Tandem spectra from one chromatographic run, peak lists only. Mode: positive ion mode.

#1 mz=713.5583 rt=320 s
125.0000; 154 | 146.9808; 113 | 184.0728; 2993 | 185.0756; 176 | 516.4691; 202 | 517.4767; 234 | 524.4489; 214 | 572.4906; 112 | 640.4699; 396 | 641.4500; 327 | 654.4543; 120 | 667.4077; 157 | 667.4385; 166 | 695.5441; 148 | 699.5347; 1211 | 700.5449; 1236 | 700.5770; 120 | 701.5438; 149 | 704.5197; 5512 | 705.5265; 5043 | 713.5507; 9999

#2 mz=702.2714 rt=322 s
184.0729; 9999 | 185.0760; 1408 | 516.4718; 218 | 640.4701; 431 | 677.5621; 899 | 684.5476; 254 | 699.5340; 1639

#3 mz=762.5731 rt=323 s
184.0726; 1527 | 577.5134; 249 | 704.5213; 9999 | 762.5737; 2780

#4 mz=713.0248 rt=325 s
184.0728; 1376 | 529.4797; 888 | 571.4714; 256 | 653.4694; 1243 | 654.4771; 201 | 699.5422; 715 | 704.5204; 9999 | 705.5294; 295

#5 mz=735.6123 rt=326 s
184.0727; 3222 | 185.0763; 230 | 314.2730; 213 | 339.2925; 387 | 340.2916; 491 | 549.4875; 1292 | 550.4870; 9295 | 576.5123; 297 | 594.4584; 334 | 595.4666; 228 | 677.5559; 9999

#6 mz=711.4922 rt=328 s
528.4742; 5684 | 652.4658; 9999

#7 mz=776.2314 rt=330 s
146.9829; 224 | 184.0735; 2374 | 223.0626; 397 | 266.9993; 473 | 281.0504; 1221 | 297.0866; 456 | 341.0181; 1176 | 355.0694; 2624 | 371.0999; 2809 | 389.1085; 307 | 415.0388; 243 | 429.0887; 1246 | 445.1191; 1765 | 503.1049; 1055 | 519.1377; 408 | 571.4733; 525 | 576.4995; 522 | 593.4522; 4149 | 717.4451; 4235 | 718.5303; 1135 | 718.5634; 274 | 730.5336; 2767 | 741.1929; 1310 | 759.5330; 621 | 776.2308; 9999

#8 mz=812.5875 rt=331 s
184.0730; 1232 | 625.5173; 477 | 626.5222; 755 | 627.5231; 3828 | 754.5367; 9999

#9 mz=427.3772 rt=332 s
57.0760; 99 | 109.0994; 274 | 121.0997; 578 | 121.1103; 144 | 135.1188; 153 | 139.1104; 906 | 139.1183; 464 | 149.0258; 481 | 161.1346; 333 | 167.1004; 1018 | 185.1145; 3379 | 185.1246; 1875 | 297.2400; 2829 | 409.3743; 398 | 427.3745; 9999

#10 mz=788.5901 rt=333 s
184.0727; 1400 | 730.5333; 9999 | 788.5876; 2290

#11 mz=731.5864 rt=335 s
86.0978; 361 | 124.9999; 950 | 184.0727; 9999 | 185.0751; 4535 | 477.3143; 256 | 494.3226; 275 | 495.3257; 441 | 548.4727; 226 | 729.2071; 1433

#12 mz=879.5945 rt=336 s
184.0745; 2527 | 185.0777; 211 | 264.2693; 365 | 265.2678; 322 | 377.3055; 365 | 388.2918; 270 | 518.4904; 296 | 519.4984; 848 | 536.5006; 775 | 537.5056; 2032 | 555.5187; 213 | 601.5145; 2082 | 602.5204; 9999 | 625.5082; 208 | 699.5566; 418 | 844.5328; 224 | 861.6062; 3686 | 862.5502; 2424

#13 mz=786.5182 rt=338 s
184.0730; 427 | 219.1737; 160 | 601.5170; 6684 | 645.4841; 1997 | 728.5212; 248 | 786.5247; 9999

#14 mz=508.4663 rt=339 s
234.2301; 321 | 236.2382; 704 | 250.2501; 352 | 262.2532; 5820 | 264.2682; 468 | 280.2643; 936 | 472.4627; 228 | 490.4612; 9999 | 508.4682; 3200

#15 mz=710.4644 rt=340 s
164.0114; 217 | 184.0775; 515 | 185.0759; 131 | 186.0809; 66 | 339.2901; 311 | 341.3118; 312 | 547.4406; 85 | 547.4732; 480 | 547.5067; 113 | 569.4519; 3108 | 651.4980; 123 | 667.4265; 904 | 675.5231; 63 | 692.5106; 64 | 710.4668; 9999

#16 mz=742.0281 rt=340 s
146.9802; 596 | 184.0732; 9999 | 185.0863; 422 | 476.3135; 1084 | 536.4766; 374 | 547.4597; 320 | 548.4854; 233 | 558.4487; 872 | 569.4307; 758 | 569.4515; 800 | 569.4806; 207 | 570.4469; 445 | 570.4784; 386 | 600.4807; 244 | 682.4365; 704 | 682.4616; 714 | 693.4475; 1373 | 694.4376; 1113 | 704.5202; 264 | 730.5330; 6869 | 731.5367; 8554 | 742.0304; 1706

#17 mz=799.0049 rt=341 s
184.0711; 4040 | 327.2795; 1239 | 339.2877; 2362 | 363.2909; 984 | 374.2610; 294 | 381.3030; 297 | 459.2570; 815 | 460.2547; 2040 | 613.5020; 3958 | 613.5247; 9999 | 614.5253; 3718 | 739.4615; 414 | 780.5135; 213 | 780.5499; 2444

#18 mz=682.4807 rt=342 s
119.0843; 87 | 129.0676; 72 | 157.1020; 119 | 203.1898; 114 | 224.2330; 93 | 224.2498; 71 | 227.1768; 67 | 237.2209; 69 | 242.2453; 65 | 269.2232; 146 | 322.2127; 1505 | 361.2710; 3183 | 396.2509; 95 | 484.2850; 492 | 541.4544; 1081 | 664.4834; 191 | 682.4739; 9999

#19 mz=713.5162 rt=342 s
285.2427; 434 | 286.2458; 300 | 530.4877; 819 | 571.4699; 870 | 572.4738; 9999 | 654.4770; 2342

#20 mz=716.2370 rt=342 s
184.0726; 9999 | 185.0712; 552 | 185.0874; 209 | 285.2433; 612 | 536.5015; 258 | 547.4860; 489 | 554.5287; 361 | 573.4820; 601 | 574.4835; 200 | 575.4863; 525 | 575.5134; 802 | 654.4832; 713 | 691.5665; 220 | 713.5461; 521 | 713.5824; 521 | 714.2593; 447

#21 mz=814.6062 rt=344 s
184.0728; 1288 | 629.5354; 336 | 756.5507; 9999 | 814.6011; 2807

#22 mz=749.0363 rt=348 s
184.0710; 518 | 185.0822; 77 | 346.0139; 140 | 444.2179; 119 | 476.2885; 123 | 476.3240; 370 | 502.3335; 592 | 502.4954; 127 | 520.5146; 258 | 563.4973; 313 | 573.4667; 237 | 573.4891; 237 | 592.4252; 184 | 621.9434; 188 | 652.4189; 144 | 652.4495; 96 | 682.4482; 776 | 718.5349; 303 | 740.4751; 257 | 741.5240; 514 | 746.1683; 155 | 746.6272; 309 | 749.0321; 9999

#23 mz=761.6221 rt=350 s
184.0731; 2352 | 576.5060; 226 | 703.5723; 9999

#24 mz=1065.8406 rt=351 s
184.0723; 1190 | 542.4824; 251 | 666.4874; 1208 | 703.5690; 9999 | 704.5746; 704 | 706.5247; 239 | 707.5200; 287 | 725.5571; 5888 | 726.5776; 218 | 1065.8357; 4274

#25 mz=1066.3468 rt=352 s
184.0717; 1821 | 542.4816; 1050 | 666.4703; 333 | 667.5183; 222 | 703.5703; 9999 | 704.5745; 4733 | 706.5401; 1284 | 707.5463; 1142 | 725.5122; 260 | 725.5535; 7001 | 726.5575; 4226 | 726.6004; 579 | 1048.6814; 417 | 1066.3400; 6381

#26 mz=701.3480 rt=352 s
184.0728; 6120 | 264.2688; 478 | 282.2865; 329 | 520.5141; 336 | 521.4999; 1717 | 521.5353; 336 | 538.5310; 455 | 539.5227; 2695 | 539.5402; 380 | 559.5051; 696 | 560.4772; 9999 | 683.5494; 513 | 683.5753; 256 | 684.5092; 513

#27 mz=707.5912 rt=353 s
86.0979; 397 | 125.0002; 939 | 184.0727; 9999 | 184.9621; 298 | 185.0751; 4565 | 469.3102; 238 | 497.3421; 236 | 524.4724; 247 | 705.2830; 1269

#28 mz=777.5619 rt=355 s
184.0740; 8404 | 185.0761; 1532 | 577.5219; 1284 | 592.5426; 427 | 636.5021; 392 | 718.5234; 471 | 718.5521; 400 | 719.5426; 9999 | 775.0823; 342

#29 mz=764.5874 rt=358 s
184.0724; 1063 | 337.2725; 871 | 579.5224; 771 | 623.5005; 9999 | 706.5366; 3872

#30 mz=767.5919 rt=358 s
577.5178; 1249 | 578.5203; 9999 | 626.5076; 252 | 750.5310; 958

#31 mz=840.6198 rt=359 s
184.0723; 1196 | 651.5297; 274 | 655.5529; 268 | 757.5482; 440 | 782.5653; 9999 | 840.6155; 2614

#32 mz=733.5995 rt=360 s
86.0978; 430 | 124.9999; 1029 | 166.0626; 210 | 184.0725; 9999 | 184.8555; 201 | 184.9626; 547 | 185.0749; 4273 | 496.3374; 231 | 497.3419; 317 | 550.4894; 275 | 731.2131; 1575

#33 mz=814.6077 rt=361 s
184.0726; 1163 | 341.3019; 264 | 342.3105; 387 | 627.5307; 840 | 628.5380; 1521 | 629.5339; 7258 | 673.5106; 322 | 756.5487; 9999

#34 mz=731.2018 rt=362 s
124.9981; 387 | 184.0729; 9999 | 185.0755; 1801 | 668.5219; 237 | 669.4813; 455 | 696.4601; 271 | 697.4687; 203 | 705.5818; 336 | 706.5860; 292 | 707.5916; 351 | 727.5562; 761 | 728.5701; 825 | 728.6019; 302 | 729.1913; 208 | 729.5485; 470 | 729.5779; 415

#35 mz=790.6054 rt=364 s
184.0730; 1361 | 369.3502; 222 | 649.5096; 206 | 732.5507; 9999 | 790.6022; 2093

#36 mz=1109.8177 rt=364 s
184.0717; 1243 | 572.4645; 335 | 695.4518; 723 | 696.4503; 277 | 705.5768; 403 | 720.5325; 313 | 720.5598; 485 | 721.5543; 407 | 732.5466; 8583 | 733.5610; 4960 | 754.5328; 9999 | 755.5351; 4450 | 1109.8167; 6987

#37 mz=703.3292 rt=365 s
184.0731; 9999 | 561.4844; 530 | 562.4902; 4106 | 685.5627; 361

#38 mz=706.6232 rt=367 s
125.0001; 294 | 184.0736; 9999 | 185.0765; 2051 | 704.3337; 222

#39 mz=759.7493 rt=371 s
86.0977; 438 | 124.9999; 1081 | 166.0625; 221 | 184.0728; 9999 | 184.8555; 208 | 184.9626; 508 | 185.0751; 4003 | 495.3279; 212 | 523.3578; 252 | 576.5048; 258 | 757.1476; 1431

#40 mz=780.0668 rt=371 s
146.9832; 297 | 184.0732; 3979 | 185.0757; 561 | 439.2107; 251 | 575.5031; 904 | 591.5317; 653 | 597.4869; 3631 | 721.4748; 5129 | 721.5466; 387 | 722.5851; 271 | 758.5635; 5060 | 758.6163; 278 | 759.5710; 9999 | 760.5690; 4162 | 761.5898; 238 | 780.0648; 268

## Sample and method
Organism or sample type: Homo sapiens
Time: 24 hours
Genotype: empty vector
Method: positive mode QTOF
Dose: 200 uM
Treatment: BSA-oleic acid
Medium: delipidated serum DMEM
Strain: HuH-7_Lok
Material: cells
Study: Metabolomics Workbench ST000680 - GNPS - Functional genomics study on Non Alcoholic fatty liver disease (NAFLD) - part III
